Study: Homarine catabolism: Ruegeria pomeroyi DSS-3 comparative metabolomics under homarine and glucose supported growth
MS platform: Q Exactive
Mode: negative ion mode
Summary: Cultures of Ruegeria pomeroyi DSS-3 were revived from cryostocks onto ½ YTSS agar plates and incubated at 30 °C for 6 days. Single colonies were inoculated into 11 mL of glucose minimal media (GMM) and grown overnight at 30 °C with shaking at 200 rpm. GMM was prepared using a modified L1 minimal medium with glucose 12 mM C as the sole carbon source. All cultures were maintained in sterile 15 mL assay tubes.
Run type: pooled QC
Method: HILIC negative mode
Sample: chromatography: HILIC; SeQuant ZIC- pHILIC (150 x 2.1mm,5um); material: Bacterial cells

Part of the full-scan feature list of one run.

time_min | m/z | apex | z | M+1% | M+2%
11.52 | 506.0977 | 1.1e5 | - | - | -
11.52 | 123.8459 | 6.9e4 | - | - | -
11.54 | 82.0286 | 2.9e5 | - | - | -
11.54 | 293.0991 | 2.2e5 | - | - | -
11.54 | 78.9656 | 1.9e5 | - | - | -
11.54 | 61.0359 | 1.7e5 | - | - | -
11.54 | 114.0184 | 1.1e5 | - | - | -
11.54 | 156.9956 | 1.1e5 | - | - | -
11.54 | 184.0012 | 1.1e5 | - | - | -
11.54 | 202.0029 | 8.4e4 | - | - | -
11.56 | 121.0508 | 3.1e5 | - | - | -
11.56 | 157.0510 | 3.1e5 | - | - | -
11.56 | 131.0353 | 3.0e5 | - | - | -
11.56 | 171.0668 | 3.0e5 | - | - | -
11.56 | 159.0668 | 2.9e5 | - | - | -
11.56 | 133.0509 | 2.8e5 | - | - | -
11.56 | 134.0349 | 2.8e5 | - | - | -
11.56 | 105.0446 | 2.7e5 | - | - | -
11.56 | 147.0419 | 2.7e5 | - | - | -
11.56 | 123.0553 | 2.3e5 | - | - | -
11.56 | 150.0663 | 2.0e5 | - | - | -
11.56 | 147.0665 | 1.9e5 | - | - | -
11.56 | 61.0168 | 1.4e5 | - | - | -
11.56 | 162.0665 | 1.3e5 | - | - | -
11.56 | 189.0775 | 1.3e5 | - | - | -
11.56 | 88.9868 | 1.0e5 | - | - | -
11.56 | 96.0554 | 7.3e4 | - | - | -
11.57 | 115.0753 | 1.8e5 | - | - | -
11.57 | 129.0182 | 1.3e5 | - | - | -
11.59 | 357.1339 | 5.7e4 | - | - | -
11.60 | 199.1699 | 5.8e4 | - | - | -
11.60 | 170.9960 | 5.7e4 | - | - | -
11.62 | 80.9156 | 9.2e4 | - | - | -
11.62 | 473.2825 | 4.8e4 | - | - | -
11.64 | 61.0011 | 1.7e5 | - | - | -
11.64 | 353.0373 | 8.5e4 | - | - | -
11.64 | 123.9009 | 7.5e4 | - | - | -
11.65 | 61.1153 | 2.2e5 | - | - | -
11.65 | 359.0450 | 1.0e5 | - | - | -
11.65 | 217.0825 | 9.7e4 | - | - | -
11.65 | 511.0282 | 8.2e4 | - | - | -
11.65 | 351.0409 | 5.2e4 | - | - | -
11.65 | 115.0024 | 4.9e4 | - | - | -
11.67 | 239.1397 | 4.7e4 | - | - | -
11.68 | 78.9177 | 5.7e4 | - | - | -
11.70 | 208.9342 | 1.1e5 | - | - | -
11.70 | 341.9931 | 1.1e5 | - | - | -
11.70 | 210.9311 | 6.9e4 | - | - | -
11.72 | 363.9753 | 6.4e4 | - | - | -
11.73 | 288.9092 | 4.7e4 | - | - | -
11.75 | 500.2023 | 2.2e5 | - | - | -
11.76 | 120.0556 | 2.5e5 | - | - | -
11.76 | 131.0353 | 1.8e5 | - | - | -
11.76 | 133.0509 | 1.7e5 | - | - | -
11.76 | 171.0668 | 1.5e5 | - | - | -
11.76 | 216.0885 | 6.3e4 | - | - | -
11.76 | 187.0619 | 6.0e4 | - | - | -
11.76 | 94.9622 | 4.6e4 | - | - | -
11.78 | 155.9460 | 3.3e5 | - | - | -
11.78 | 174.9610 | 1.6e5 | - | - | -
11.78 | 235.1211 | 6.3e4 | - | - | -
11.79 | 343.9948 | 2.9e5 | - | - | -
11.79 | 160.0610 | 4.0e4 | - | - | -
11.81 | 399.1546 | 5.5e4 | - | - | -
11.81 | 89.0232 | 5.1e4 | - | - | -
11.81 | 391.1229 | 4.4e4 | - | - | -
11.83 | 286.9120 | 8.9e4 | - | - | -
11.83 | 61.0032 | 6.9e4 | - | - | -
11.83 | 156.9507 | 4.3e4 | - | - | -
11.84 | 78.9578 | 4.6e4 | - | - | -
11.84 | 156.9540 | 4.5e4 | - | - | -
11.86 | 352.1459 | 3.0e5 | - | - | -
11.86 | 389.1261 | 1.2e5 | - | - | -
11.86 | 92.0493 | 9.9e4 | - | - | -
11.86 | 132.8668 | 7.2e4 | - | - | -
11.86 | 355.1537 | 7.1e4 | - | - | -
11.86 | 116.0342 | 5.2e4 | - | - | -
11.88 | 234.9213 | 1.8e5 | - | - | -
11.88 | 66.0085 | 1.4e5 | - | - | -
11.88 | 375.1311 | 1.2e5 | - | - | -
11.88 | 177.0773 | 6.2e4 | - | - | -
11.89 | 123.8025 | 4.1e4 | - | - | -
11.91 | 233.9239 | 3.0e5 | - | - | -
11.91 | 156.9432 | 2.3e5 | - | - | -
11.91 | 61.0169 | 2.2e5 | - | - | -
11.91 | 486.1865 | 1.8e5 | - | - | -
11.91 | 416.1449 | 1.6e5 | - | - | -
11.91 | 142.0499 | 1.0e5 | - | - | -
11.91 | 170.9960 | 5.0e4 | - | - | -
11.91 | 112.0141 | 4.6e4 | - | - | -
11.91 | 127.0502 | 4.4e4 | - | - | -
11.92 | 88.0392 | 1.4e5 | - | - | -
11.92 | 341.1087 | 5.0e4 | - | - | -
11.92 | 84.9895 | 4.9e4 | - | - | -
11.92 | 105.9348 | 3.7e4 | - | - | -
11.94 | 199.1698 | 6.1e4 | - | - | -
11.94 | 157.0110 | 4.5e4 | - | - | -
11.97 | 352.8584 | 3.4e4 | - | - | -
11.99 | 61.0164 | 2.1e5 | - | - | -
12.01 | 174.0400 | 7.6e4 | - | - | -
